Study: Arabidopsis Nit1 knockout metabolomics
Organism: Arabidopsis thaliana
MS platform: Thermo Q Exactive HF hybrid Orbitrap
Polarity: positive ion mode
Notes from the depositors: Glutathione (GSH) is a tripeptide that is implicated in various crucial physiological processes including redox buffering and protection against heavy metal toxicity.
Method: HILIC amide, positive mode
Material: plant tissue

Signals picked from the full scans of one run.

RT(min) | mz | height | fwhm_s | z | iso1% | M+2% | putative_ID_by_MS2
8.43 | 266.1238 | 1.4e7 | 6 | 1 | 10 | - | C10H20NO7+
8.44 | 145.1449 | 5.4e8 | 2 | 1 | 7 | - | C6H17N4+
8.44 | 147.0764 | 1.9e8 | 1 | - | - | - |
8.45 | 205.1186 | 1.9e7 | 2 | 1 | 9 | - | C8H17N2O4+
8.45 | 198.1240 | 1.1e7 | 2 | 1 | 13 | - |
8.48 | 101.0711 | 2.2e7 | 2 | - | - | - |
8.48 | 156.1497 | 1.6e7 | 3 | 1 | 9 | - | C8H18N3+
8.48 | 147.0765 | 2.5e9 | 2 | - | - | - |
8.48 | 258.1105 | 1.5e9 | 4 | 1 | 9 | 1 |
8.48 | 84.0445 | 1.1e8 | 2 | - | - | - |
8.48 | 515.2137 | 2.3e7 | 2 | 1 | 20 | - | C16H41N2O12P2+
8.48 | 64.5261 | 1.6e7 | 4 | - | - | - |
8.48 | 64.5272 | 1.1e7 | 4 | - | - | - |
8.49 | 104.1071 | 1.3e7 | 5 | 1 | 4 | - | C5H14NO+
8.51 | 147.0765 | 3.4e9 | 3 | 1 | 6 | 1 |
8.51 | 130.0500 | 1.6e9 | 6 | 1 | 6 | 1 |
8.51 | 84.0445 | 1.6e8 | 3 | 1 | 5 | - |
8.51 | 101.0711 | 3.2e7 | 3 | 1 | 6 | - |
8.51 | 148.0740 | 2.5e7 | 6 | 1 | 8 | - |
8.52 | 152.1079 | 2.3e7 | 4 | - | - | - |
8.53 | 131.0537 | 5.5e7 | 1 | - | - | - |
8.54 | 146.0638 | 3.7e7 | 2 | - | - | - | C6H12NOS+
8.54 | 134.0561 | 1.6e7 | 1 | - | - | - |
8.55 | 61.0399 | 2.0e7 | 2 | - | - | - |
8.56 | 177.0621 | 1.8e8 | 3 | 1 | 4 | 1 | C4H8N4O4 [M+H]+
8.56 | 134.0561 | 2.7e7 | 2 | - | - | - |
8.57 | 106.0500 | 2.6e8 | 4 | 1 | 3 | 1 | C3H7NO3 [M+H]+
8.57 | 279.1191 | 3.6e7 | 5 | 1 | 11 | 1 | C10H19N2O7+
8.57 | 60.0447 | 1.9e7 | 3 | 1 | 5 | - |
8.58 | 131.0534 | 4.2e7 | 5 | - | - | - |
8.59 | 61.0400 | 1.4e7 | 3 | - | - | - |
8.59 | 88.0395 | 1.4e7 | 6 | 1 | 5 | - |
8.59 | 60.0448 | 1.3e7 | 3 | - | - | - |
8.60 | 146.0637 | 5.2e7 | 4 | - | - | - | C6H12NOS+
8.60 | 231.1455 | 2.2e7 | 3 | 1 | 9 | - |
8.60 | 305.1348 | 1.8e7 | 3 | 1 | 12 | - | C12H21N2O7+
8.61 | 87.0554 | 2.9e7 | 1 | - | - | - |
8.62 | 116.0344 | 4.7e7 | 2 | - | - | - | C4H6NO3+
8.63 | 134.0644 | 6.7e7 | 2 | 1 | 2 | 1 |
8.63 | 84.0446 | 2.5e7 | 2 | - | - | - |
